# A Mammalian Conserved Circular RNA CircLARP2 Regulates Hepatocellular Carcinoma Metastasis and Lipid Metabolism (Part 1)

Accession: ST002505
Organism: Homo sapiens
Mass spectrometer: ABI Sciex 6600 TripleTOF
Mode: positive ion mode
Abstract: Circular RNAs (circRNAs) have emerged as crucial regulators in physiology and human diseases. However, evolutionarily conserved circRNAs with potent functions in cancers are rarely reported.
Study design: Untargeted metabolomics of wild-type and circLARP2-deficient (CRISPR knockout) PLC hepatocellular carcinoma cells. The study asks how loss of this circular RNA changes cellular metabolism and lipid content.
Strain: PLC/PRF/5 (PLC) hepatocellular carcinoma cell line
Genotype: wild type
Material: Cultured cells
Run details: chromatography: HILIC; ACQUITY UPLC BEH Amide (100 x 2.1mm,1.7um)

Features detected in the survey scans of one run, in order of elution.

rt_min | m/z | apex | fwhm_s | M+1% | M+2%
9.15 | 1433.0967 | 5.6e6 | 8 | - | -
9.15 | 1473.1288 | 4.8e6 | 5 | 65 | -
9.16 | 1428.1206 | 7.4e6 | 6 | 80 | -
9.16 | 741.5272 | 5.9e6 | 15 | - | -
9.18 | 1493.1402 | 4.7e6 | 4 | - | -
9.18 | 778.5721 | 2.4e7 | 9 | 54 | -
9.18 | 1513.0990 | 2.2e7 | 8 | - | -
9.18 | 772.5743 | 1.1e7 | 15 | - | -
9.18 | 226.1196 | 6.8e6 | 10 | - | -
9.18 | 687.5664 | 3.5e6 | 4 | - | -
9.19 | 1470.0833 | 5.8e6 | 6 | 110 | -
9.21 | 1664.1563 | 5.7e6 | 5 | 116 | -
9.23 | 863.6266 | 2.7e7 | 7 | - | -
9.23 | 854.5688 | 1.3e7 | 7 | 50 | -
9.23 | 836.5939 | 7.7e6 | 8 | - | -
9.23 | 1451.0841 | 4.9e6 | 4 | - | -
9.24 | 1462.0806 | 3.4e6 | 3 | - | -
9.25 | 845.6156 | 1.6e7 | 7 | - | -
9.25 | 1488.0958 | 1.3e7 | 6 | 77 | -
9.25 | 521.5109 | 1.3e7 | 7 | - | -
9.25 | 1496.1000 | 1.2e7 | 6 | 59 | -
9.25 | 884.6054 | 8.0e6 | 5 | 43 | -
9.25 | 538.5189 | 2.7e6 | 4 | - | -
9.27 | 264.2679 | 1.3e7 | 8 | - | -
9.27 | 740.5205 | 6.2e6 | 9 | - | -
9.27 | 1450.0787 | 5.2e6 | 6 | - | -
9.27 | 1472.0956 | 4.7e6 | 7 | - | -
9.27 | 858.5242 | 3.4e6 | 3 | - | -
9.28 | 702.5407 | 2.6e7 | 6 | - | -
9.28 | 740.5570 | 2.4e7 | 6 | 36 | -
9.28 | 1564.1289 | 2.0e7 | 5 | 132 | 64
9.28 | 804.5869 | 1.6e7 | 6 | 59 | -
9.28 | 863.5597 | 1.4e7 | 7 | 41 | -
9.28 | 584.5607 | 1.2e7 | 6 | 36 | -
9.28 | 615.5324 | 1.2e7 | 5 | 28 | -
9.28 | 752.5202 | 1.0e7 | 3 | - | -
9.28 | 721.5842 | 8.6e6 | 8 | - | -
9.28 | 742.5718 | 8.1e6 | 9 | - | -
9.28 | 846.6172 | 4.8e6 | 4 | - | -
9.28 | 715.5453 | 4.5e6 | 11 | - | -
9.30 | 690.5397 | 8.4e6 | 7 | - | -
9.30 | 1476.0946 | 6.7e6 | 9 | - | -
9.30 | 1569.0903 | 5.5e6 | 4 | - | -
9.30 | 1523.1212 | 4.2e6 | 3 | - | -
9.31 | 1498.1188 | 1.3e7 | 6 | 111 | 36
9.31 | 698.5543 | 1.1e7 | 6 | - | -
9.31 | 752.5579 | 7.8e6 | 6 | - | -
9.31 | 1410.0852 | 7.1e6 | 5 | - | -
9.31 | 1595.1064 | 6.4e6 | 7 | 73 | -
9.31 | 1502.1145 | 6.0e6 | 4 | - | -
9.31 | 1486.0822 | 4.4e6 | 7 | 102 | -
9.32 | 880.5875 | 1.3e7 | 8 | 65 | -
9.35 | 932.6179 | 9.1e6 | 6 | 74 | -
9.35 | 341.3044 | 8.8e6 | 8 | - | -
9.37 | 1619.1085 | 2.3e7 | 7 | 108 | 63
9.37 | 1461.1347 | 6.3e6 | 8 | - | -
9.37 | 217.9537 | 5.0e6 | 22 | - | -
9.38 | 703.5420 | 4.0e6 | 11 | - | -
9.40 | 653.5496 | 1.6e7 | 7 | 57 | -
9.41 | 1496.0671 | 2.0e7 | 6 | 66 | 31
9.41 | 1525.1359 | 5.0e6 | 3 | - | -
9.41 | 1645.1254 | 3.7e6 | 3 | - | -
9.42 | 492.4763 | 1.3e7 | 6 | - | -
9.43 | 766.4636 | 4.7e6 | 3 | - | -
9.46 | 1523.0848 | 2.0e7 | 5 | - | -
9.46 | 1590.1439 | 6.6e6 | 5 | 98 | -
9.47 | 1521.0886 | 5.2e6 | 6 | - | -
9.48 | 217.9493 | 4.4e6 | 13 | - | -
9.50 | 704.5555 | 2.1e7 | 11 | 54 | -
9.51 | 820.5823 | 2.1e7 | 9 | 47 | -
9.51 | 1549.1068 | 1.5e7 | 4 | - | -
9.51 | 1480.0715 | 8.2e6 | 6 | 124 | 62
9.51 | 364.2600 | 3.2e6 | 5 | - | -
9.52 | 1522.0845 | 1.7e7 | 6 | - | -
9.52 | 1455.0594 | 7.2e6 | 5 | - | -
9.52 | 1616.1644 | 3.3e6 | 5 | 141 | -
9.54 | 714.5414 | 1.8e7 | 7 | 65 | -
9.54 | 754.5722 | 8.8e6 | 7 | - | -
9.54 | 581.4917 | 8.4e6 | 6 | - | -
9.54 | 728.5569 | 4.9e6 | 13 | - | -
9.54 | 830.5641 | 4.6e6 | 5 | - | -
9.54 | 359.2570 | 3.8e6 | 5 | - | -
9.55 | 1598.1473 | 1.0e7 | 6 | 88 | -
9.55 | 664.4892 | 7.6e6 | 6 | - | -
9.55 | 779.5767 | 6.6e6 | 7 | - | -
9.55 | 741.5242 | 4.5e6 | 6 | - | -
9.55 | 339.2885 | 3.1e6 | 5 | - | -
9.57 | 788.5416 | 2.7e7 | 19 | 52 | -
9.57 | 812.5475 | 1.3e7 | 8 | 51 | -
9.57 | 1592.1580 | 5.9e6 | 15 | 126 | -
9.57 | 731.5767 | 5.1e6 | 3 | - | -
9.57 | 745.5551 | 4.1e6 | 5 | - | -
9.58 | 736.5849 | 1.3e7 | 11 | 55 | -
9.58 | 1494.1288 | 7.9e6 | 15 | - | -
9.58 | 1452.0968 | 7.4e6 | 5 | 72 | -
9.59 | 838.5581 | 2.7e7 | 10 | 58 | 15
9.59 | 748.5255 | 2.6e7 | 9 | 55 | 16
9.59 | 518.4921 | 1.7e7 | 7 | 52 | -
9.59 | 717.5895 | 1.1e7 | 5 | 61 | -
9.59 | 1510.1148 | 6.8e6 | 5 | 77 | 60
9.59 | 523.4708 | 3.4e6 | 6 | - | -
9.60 | 1580.1395 | 1.7e7 | 5 | 80 | 51
9.60 | 1495.1525 | 1.1e7 | 4 | 67 | -
9.60 | 858.5978 | 6.4e6 | 26 | - | -
9.60 | 536.5026 | 5.3e6 | 6 | - | -
9.60 | 262.2522 | 5.2e6 | 5 | - | -
9.60 | 781.5907 | 5.0e6 | 18 | - | -
9.61 | 1478.1130 | 1.6e7 | 7 | 92 | 38
9.61 | 1437.1329 | 8.1e6 | 6 | 109 | -
9.61 | 226.1194 | 3.3e6 | 9 | - | -
9.63 | 1519.1396 | 2.5e7 | 15 | 25 | -
9.63 | 781.5526 | 1.3e7 | 18 | - | -
9.63 | 796.5222 | 3.1e6 | 8 | - | -
9.64 | 780.5880 | 1.1e7 | 15 | - | -
9.65 | 264.2679 | 2.3e7 | 7 | 21 | -
9.65 | 615.5334 | 2.2e7 | 7 | 49 | -
9.65 | 727.5702 | 6.9e6 | 8 | - | -
9.65 | 1606.1566 | 5.9e6 | 7 | 78 | -
9.65 | 538.5180 | 5.2e6 | 7 | - | -
9.65 | 1521.1674 | 3.8e6 | 6 | - | -
9.66 | 780.5491 | 2.2e7 | 17 | - | -
9.66 | 740.5567 | 2.2e7 | 9 | 49 | -
9.66 | 502.4972 | 8.2e6 | 5 | - | -
9.66 | 864.6381 | 7.3e6 | 5 | 49 | -
9.68 | 1633.1661 | 3.0e6 | 5 | - | -
9.69 | 1489.1655 | 7.1e6 | 7 | - | -
9.70 | 880.5895 | 5.8e6 | 7 | 52 | -
9.70 | 282.2784 | 4.7e6 | 11 | - | -
9.70 | 837.5455 | 3.7e6 | 8 | - | -
9.71 | 1600.1658 | 1.6e7 | 5 | 99 | 70
9.71 | 710.5097 | 7.2e6 | 7 | 46 | -
9.71 | 712.4870 | 5.0e6 | 12 | - | -
9.71 | 698.5109 | 4.2e6 | 5 | - | -
9.71 | 280.2629 | 3.3e6 | 7 | - | -
9.72 | 806.5657 | 2.4e7 | 8 | 45 | -
9.72 | 730.5710 | 1.3e7 | 12 | 39 | -
9.72 | 1499.0880 | 9.1e6 | 10 | - | -
9.72 | 1380.0042 | 7.9e6 | 3 | - | -
9.72 | 863.5617 | 4.7e6 | 6 | - | -
9.72 | 641.5485 | 4.6e6 | 9 | - | -
9.73 | 1430.0196 | 9.4e6 | 4 | 101 | -
9.73 | 1476.1112 | 8.0e6 | 3 | 57 | -
9.73 | 1480.0324 | 7.8e6 | 5 | - | -
9.73 | 1554.1493 | 4.8e6 | 16 | - | -
9.73 | 718.5631 | 4.7e6 | 4 | - | -
9.74 | 846.5984 | 2.7e7 | 7 | 55 | -
9.74 | 762.6010 | 1.1e7 | 6 | 78 | -
9.74 | 702.5414 | 1.1e7 | 7 | 33 | -
9.74 | 778.5727 | 1.0e7 | 8 | 53 | -
9.76 | 1524.1133 | 1.3e7 | 11 | 89 | 50
9.76 | 1498.0840 | 9.2e6 | 7 | - | -
9.76 | 1579.1674 | 3.6e6 | 9 | - | -
9.77 | 1474.1156 | 2.3e7 | 9 | 87 | 42
9.77 | 1448.1043 | 2.2e7 | 7 | 90 | 37
9.77 | 1457.0342 | 1.1e7 | 7 | 50 | -
9.77 | 1481.0352 | 5.6e6 | 6 | - | -
9.77 | 712.5224 | 5.5e6 | 9 | - | -
9.77 | 313.2729 | 3.9e6 | 8 | - | -
9.77 | 724.5245 | 2.3e6 | 10 | - | -
9.78 | 1482.1310 | 1.3e7 | 5 | 104 | 41
9.78 | 1500.0979 | 9.1e6 | 8 | 88 | -
9.78 | 1406.0215 | 4.6e6 | 8 | 74 | -
9.78 | 1534.1065 | 4.0e6 | 4 | - | -
9.78 | 1472.0680 | 2.5e6 | 5 | - | -
9.80 | 1380.0789 | 6.9e6 | 5 | 82 | -
9.80 | 430.3790 | 2.9e6 | 5 | - | -
9.80 | 694.5549 | 2.8e6 | 7 | - | -
9.81 | 1577.1678 | 1.7e7 | 10 | 56 | -
9.81 | 1551.1520 | 1.7e7 | 15 | 63 | -
9.81 | 1456.0338 | 1.2e7 | 6 | - | -
9.81 | 1432.0333 | 1.0e7 | 5 | 62 | -
9.81 | 1584.1630 | 9.1e6 | 10 | 75 | -
9.81 | 1422.0855 | 8.3e6 | 6 | 82 | -
9.81 | 814.5694 | 7.4e6 | 7 | 44 | -
9.81 | 728.5563 | 5.8e6 | 13 | - | -
9.81 | 1506.0458 | 5.2e6 | 4 | 92 | -
9.81 | 802.5725 | 3.8e6 | 7 | - | -
9.81 | 713.5253 | 3.6e6 | 5 | - | -
9.81 | 1567.1509 | 3.6e6 | 8 | - | -
9.82 | 653.5488 | 1.6e7 | 7 | 38 | -
9.82 | 906.6042 | 1.0e7 | 9 | - | -
9.82 | 1410.0846 | 8.1e6 | 5 | 96 | 48
9.82 | 704.5769 | 6.6e6 | 6 | - | -
9.82 | 1452.0982 | 6.0e6 | 5 | 68 | -
9.82 | 778.5358 | 6.0e6 | 10 | 61 | -
9.82 | 339.2885 | 4.7e6 | 8 | - | -
9.82 | 1441.0994 | 3.2e6 | 4 | - | -
9.84 | 1478.1156 | 1.4e7 | 8 | 78 | 37
9.84 | 1482.0395 | 1.3e7 | 5 | 93 | 60
9.84 | 889.5778 | 9.8e6 | 10 | - | -
9.84 | 1486.0783 | 6.9e6 | 3 | - | -
9.84 | 738.5033 | 6.3e6 | 7 | 43 | -
9.84 | 1610.1829 | 5.5e6 | 5 | 93 | -
9.84 | 730.5369 | 3.9e6 | 20 | - | -
9.84 | 1559.1223 | 3.9e6 | 6 | - | -
9.84 | 755.5387 | 2.7e6 | 6 | - | -
9.84 | 934.6344 | 2.7e6 | 5 | - | -
9.84 | 755.5753 | 2.3e6 | 14 | - | -
9.85 | 1222.8470 | 1.7e7 | 5 | 94 | 42
9.85 | 1532.0641 | 8.9e6 | 4 | 113 | -
9.85 | 1508.1373 | 8.4e6 | 18 | 87 | 56
9.85 | 591.5330 | 5.3e6 | 5 | - | -
9.85 | 776.5533 | 4.8e6 | 5 | - | -
9.86 | 1603.1836 | 8.8e6 | 6 | 42 | -
9.86 | 1586.1676 | 3.5e6 | 7 | - | -
9.88 | 1437.1019 | 9.0e6 | 7 | - | -
9.88 | 740.5555 | 2.9e6 | 5 | - | -
9.89 | 738.5384 | 9.4e6 | 6 | 55 | -
9.89 | 1466.1136 | 7.6e6 | 5 | 85 | -
9.89 | 1534.1394 | 6.0e6 | 10 | 127 | -
9.90 | 1500.1335 | 2.3e7 | 5 | 82 | 52
9.90 | 1504.1306 | 2.2e7 | 14 | 70 | 50
9.90 | 1432.1100 | 1.6e7 | 6 | 76 | -
9.90 | 651.5324 | 1.3e7 | 8 | 44 | -
9.90 | 736.5258 | 8.6e6 | 9 | 48 | -
9.90 | 1566.1583 | 6.9e6 | 8 | - | -
9.90 | 890.5800 | 6.0e6 | 11 | - | -
9.90 | 907.6078 | 5.7e6 | 11 | - | -
9.90 | 788.5951 | 5.4e6 | 5 | - | -
9.90 | 1555.1534 | 3.7e6 | 8 | - | -
9.91 | 1482.1263 | 2.0e7 | 6 | 102 | -
9.91 | 1477.1351 | 5.5e6 | 8 | - | -
9.92 | 1408.1047 | 5.0e6 | 8 | - | -
9.92 | 1553.1557 | 4.5e6 | 11 | - | -
9.93 | 641.5484 | 8.2e6 | 7 | 52 | -
9.95 | 1459.1269 | 5.2e6 | 7 | - | -
9.95 | 762.5389 | 4.7e6 | 6 | - | -
9.95 | 705.5587 | 3.4e6 | 5 | - | -
9.96 | 266.2837 | 1.0e7 | 6 | - | -
9.96 | 1484.1312 | 9.4e6 | 8 | - | -
9.96 | 1515.0831 | 8.4e6 | 3 | - | -
9.98 | 1438.1177 | 1.9e7 | 6 | 68 | -
9.98 | 508.2815 | 1.7e7 | 8 | 38 | -
9.98 | 770.5083 | 1.2e7 | 8 | 38 | -
9.98 | 1559.1497 | 8.0e6 | 8 | - | -
9.98 | 354.2786 | 4.7e6 | 5 | - | -
9.98 | 1507.0886 | 4.4e6 | 8 | - | -
9.98 | 1527.1470 | 4.4e6 | 26 | - | -
9.98 | 279.2677 | 3.4e6 | 6 | - | -
9.99 | 1465.0493 | 9.7e6 | 8 | - | -
10.00 | 1541.1099 | 1.4e7 | 5 | 62 | -
10.00 | 1534.1268 | 6.1e6 | 8 | - | -
10.03 | 1518.1483 | 2.7e7 | 6 | 91 | -
10.03 | 1520.0974 | 2.2e7 | 6 | 112 | -
10.03 | 1516.0785 | 7.3e6 | 9 | - | -
10.03 | 1559.1218 | 6.5e6 | 4 | - | -
10.03 | 1467.0884 | 6.3e6 | 4 | - | -
10.03 | 1585.1672 | 5.2e6 | 5 | - | -
10.03 | 1603.1810 | 2.7e6 | 7 | - | -
10.04 | 778.5359 | 2.5e7 | 6 | 53 | -
10.04 | 1522.0569 | 2.2e7 | 6 | 105 | 52
10.04 | 1488.1442 | 1.8e7 | 15 | 88 | -
10.04 | 1564.1667 | 1.3e7 | 6 | 97 | -
10.04 | 1556.1608 | 1.2e7 | 12 | 92 | 48
10.04 | 637.5167 | 7.5e6 | 4 | - | -
10.04 | 1490.0510 | 7.0e6 | 4 | 87 | -
10.04 | 1567.1330 | 6.1e6 | 4 | - | -
10.04 | 698.5100 | 6.1e6 | 7 | - | -
10.04 | 1548.0798 | 5.7e6 | 5 | 130 | 86
10.04 | 838.5553 | 4.6e6 | 6 | - | -
10.05 | 814.5585 | 1.4e7 | 9 | 59 | -
10.05 | 390.2758 | 9.6e6 | 7 | - | -
10.05 | 757.5908 | 2.6e6 | 5 | - | -
10.06 | 506.4922 | 2.1e7 | 6 | 36 | -
10.06 | 804.5509 | 7.4e6 | 7 | 62 | -
10.06 | 1517.0758 | 7.2e6 | 12 | - | -
10.06 | 1466.0819 | 5.3e6 | 4 | - | -
10.06 | 1582.1709 | 4.0e6 | 10 | 153 | -
10.06 | 292.2990 | 2.7e6 | 4 | - | -
10.08 | 1464.1411 | 1.9e7 | 9 | - | -
10.08 | 1544.1632 | 1.8e7 | 5 | 82 | -
10.08 | 1547.1164 | 9.6e6 | 6 | - | -
10.08 | 591.5332 | 8.8e6 | 10 | 38 | -
10.08 | 796.5234 | 6.3e6 | 7 | - | -
10.08 | 524.5025 | 5.4e6 | 7 | - | -
10.08 | 488.4820 | 3.9e6 | 5 | - | -
10.08 | 699.5145 | 3.2e6 | 5 | - | -
10.08 | 764.5190 | 2.5e6 | 5 | - | -
10.09 | 540.5343 | 8.0e6 | 6 | - | -
10.09 | 738.5389 | 4.5e6 | 9 | - | -
10.09 | 339.2885 | 2.4e6 | 12 | - | -
10.10 | 522.5233 | 5.4e6 | 6 | - | -
10.12 | 1434.1230 | 1.3e7 | 8 | 84 | -
10.12 | 1540.1725 | 1.3e7 | 10 | - | -
10.12 | 1465.1388 | 1.3e7 | 11 | - | -
10.12 | 848.6146 | 8.2e6 | 9 | 49 | -
10.12 | 702.5868 | 6.1e6 | 8 | - | -
10.12 | 1459.1221 | 3.2e6 | 7 | - | -
10.13 | 740.5543 | 2.1e7 | 8 | - | -
10.13 | 1485.1400 | 8.2e6 | 8 | - | -
10.13 | 643.5644 | 5.5e6 | 10 | 47 | -
10.13 | 737.5287 | 4.2e6 | 4 | - | -
10.13 | 832.5810 | 3.5e6 | 22 | 65 | -
10.13 | 1450.1193 | 2.9e6 | 4 | - | -
10.14 | 791.5753 | 9.7e6 | 10 | - | -
10.15 | 1486.1550 | 2.8e7 | 8 | 100 | -
10.15 | 1515.1567 | 1.3e7 | 10 | 71 | -
10.15 | 1528.1640 | 1.2e7 | 13 | - | -
10.15 | 536.5022 | 6.7e6 | 5 | - | -
10.15 | 861.6669 | 3.8e6 | 5 | - | -
10.15 | 1586.1797 | 2.4e6 | 7 | - | -
10.17 | 1512.1700 | 2.6e7 | 7 | 77 | -
10.17 | 1460.1387 | 1.7e7 | 8 | 103 | 100
10.17 | 1536.1735 | 1.4e7 | 7 | 93 | -
10.17 | 1510.1542 | 1.3e7 | 13 | 94 | -
10.17 | 1541.1709 | 1.1e7 | 10 | 63 | -
10.17 | 754.5355 | 9.4e6 | 7 | - | -
10.17 | 1560.1491 | 4.3e6 | 18 | 72 | -
10.17 | 1034.6946 | 4.1e6 | 5 | - | -
10.17 | 1423.1273 | 3.1e6 | 7 | - | -
10.18 | 655.5644 | 1.9e7 | 7 | 46 | -
10.18 | 609.5222 | 1.2e7 | 7 | 62 | -
10.18 | 752.5501 | 9.7e6 | 6 | - | -
10.18 | 1562.1852 | 9.3e6 | 7 | 101 | -
10.18 | 1052.7069 | 8.7e6 | 5 | 64 | -
10.18 | 341.3041 | 6.4e6 | 7 | - | -
10.18 | 651.5327 | 3.9e6 | 19 | - | -
10.18 | 805.6351 | 3.7e6 | 9 | - | -
10.18 | 548.5385 | 3.3e6 | 5 | - | -
10.18 | 613.5167 | 3.2e6 | 5 | - | -
10.18 | 933.6224 | 2.7e6 | 5 | - | -
10.18 | 1522.1456 | 2.5e6 | 5 | - | -
10.18 | 1498.1469 | 2.2e6 | 6 | - | -
10.19 | 889.5773 | 2.8e7 | 6 | 59 | 14
10.19 | 934.6346 | 1.0e7 | 7 | - | -
10.19 | 1517.1674 | 6.5e6 | 10 | - | -
10.19 | 915.5933 | 3.4e6 | 7 | - | -
10.19 | 765.5575 | 3.4e6 | 9 | - | -
10.20 | 1538.1853 | 1.2e7 | 7 | 71 | -
10.22 | 911.5591 | 8.7e6 | 7 | 67 | -
10.22 | 648.4946 | 7.5e6 | 7 | - | -
10.22 | 1566.1789 | 6.6e6 | 9 | 72 | 58
10.22 | 1588.1979 | 5.7e6 | 7 | 97 | 69
10.23 | 830.6028 | 1.4e7 | 7 | 47 | -
10.23 | 935.6386 | 6.3e6 | 7 | - | -
10.24 | 822.6306 | 2.2e7 | 7 | 20 | -
10.24 | 764.6146 | 7.3e6 | 6 | - | -
10.24 | 1452.1320 | 3.8e6 | 10 | 78 | -
10.24 | 886.6303 | 2.5e6 | 7 | - | -
10.24 | 721.5521 | 2.0e6 | 9 | - | -
10.25 | 1503.1529 | 7.3e6 | 7 | - | -
10.25 | 1602.1799 | 4.0e6 | 6 | 109 | 106
10.25 | 520.5075 | 3.1e6 | 10 | - | -
10.25 | 313.2729 | 1.8e6 | 5 | - | -
10.26 | 1552.1659 | 1.2e7 | 6 | 90 | 61
10.26 | 1628.1950 | 4.8e6 | 9 | 104 | 49
10.26 | 1576.1647 | 4.1e6 | 7 | 94 | -
10.26 | 1606.1804 | 3.6e6 | 4 | 101 | -
10.27 | 856.5812 | 1.2e7 | 5 | 56 | -
10.27 | 1578.1791 | 8.9e6 | 10 | 76 | -
10.27 | 806.5652 | 7.0e6 | 9 | 52 | -
10.27 | 720.6078 | 5.6e6 | 12 | - | -
10.27 | 547.3990 | 4.6e6 | 3 | - | -
10.27 | 1618.1749 | 4.2e6 | 5 | 95 | 78
10.27 | 818.5663 | 3.7e6 | 6 | - | -
10.27 | 1654.2097 | 2.0e6 | 4 | - | -
10.27 | 534.5208 | 1.6e6 | 4 | - | -
10.29 | 696.5754 | 4.6e6 | 6 | - | -
10.29 | 894.6036 | 4.1e6 | 5 | 78 | -
10.29 | 707.5379 | 3.8e6 | 15 | - | -
10.29 | 1668.1878 | 3.6e6 | 3 | - | -
10.29 | 738.5406 | 3.4e6 | 8 | - | -
10.29 | 681.5798 | 3.0e6 | 4 | - | -
10.29 | 1644.1917 | 2.6e6 | 4 | - | -
10.31 | 1398.0298 | 1.8e7 | 6 | 108 | 52
10.31 | 1558.1159 | 1.1e7 | 5 | 107 | 63
10.31 | 1508.1023 | 1.1e7 | 6 | 113 | -
10.31 | 1534.1178 | 8.0e6 | 6 | 81 | -
10.31 | 1580.1875 | 5.5e6 | 16 | - | -
10.31 | 1466.0632 | 5.2e6 | 4 | 88 | -
10.31 | 1496.1091 | 5.0e6 | 5 | 94 | -
10.31 | 1605.1977 | 3.6e6 | 10 | - | -
10.31 | 1594.1779 | 3.5e6 | 10 | - | -
10.31 | 619.5561 | 3.2e6 | 5 | - | -
10.31 | 877.5787 | 2.4e6 | 4 | - | -
10.32 | 533.4917 | 1.9e7 | 8 | 40 | 11
10.32 | 746.5118 | 1.5e7 | 8 | 54 | -
10.32 | 1428.0404 | 9.8e6 | 5 | 88 | 40
10.32 | 1584.1302 | 4.5e6 | 5 | 106 | -
10.33 | 484.2811 | 1.5e7 | 7 | 29 | -
10.33 | 792.5515 | 1.3e7 | 15 | 51 | -
10.33 | 813.6092 | 8.4e6 | 12 | - | -
10.33 | 1442.0897 | 7.6e6 | 7 | 123 | 50
10.33 | 311.2572 | 7.5e6 | 6 | - | -
10.33 | 1492.0790 | 4.7e6 | 4 | 109 | -
10.33 | 330.2781 | 4.3e6 | 6 | - | -
10.33 | 434.2653 | 3.7e6 | 6 | - | -
10.33 | 1522.1205 | 3.3e6 | 4 | 70 | -
10.34 | 1474.0591 | 2.8e7 | 6 | 107 | 47
10.34 | 768.5516 | 2.2e7 | 10 | 55 | -
10.34 | 266.2835 | 1.3e7 | 7 | - | -
10.34 | 1424.0434 | 9.2e6 | 6 | 79 | 39
10.34 | 628.5362 | 5.0e6 | 9 | - | -
10.34 | 1454.0585 | 4.7e6 | 6 | - | -
10.34 | 279.2675 | 3.7e6 | 7 | - | -
10.34 | 1581.1896 | 3.6e6 | 8 | - | -
10.34 | 251.1998 | 1.9e6 | 3 | - | -
10.36 | 1561.1362 | 5.0e6 | 7 | - | -
10.36 | 438.2970 | 4.3e6 | 5 | - | -
10.36 | 621.5227 | 3.0e6 | 7 | - | -
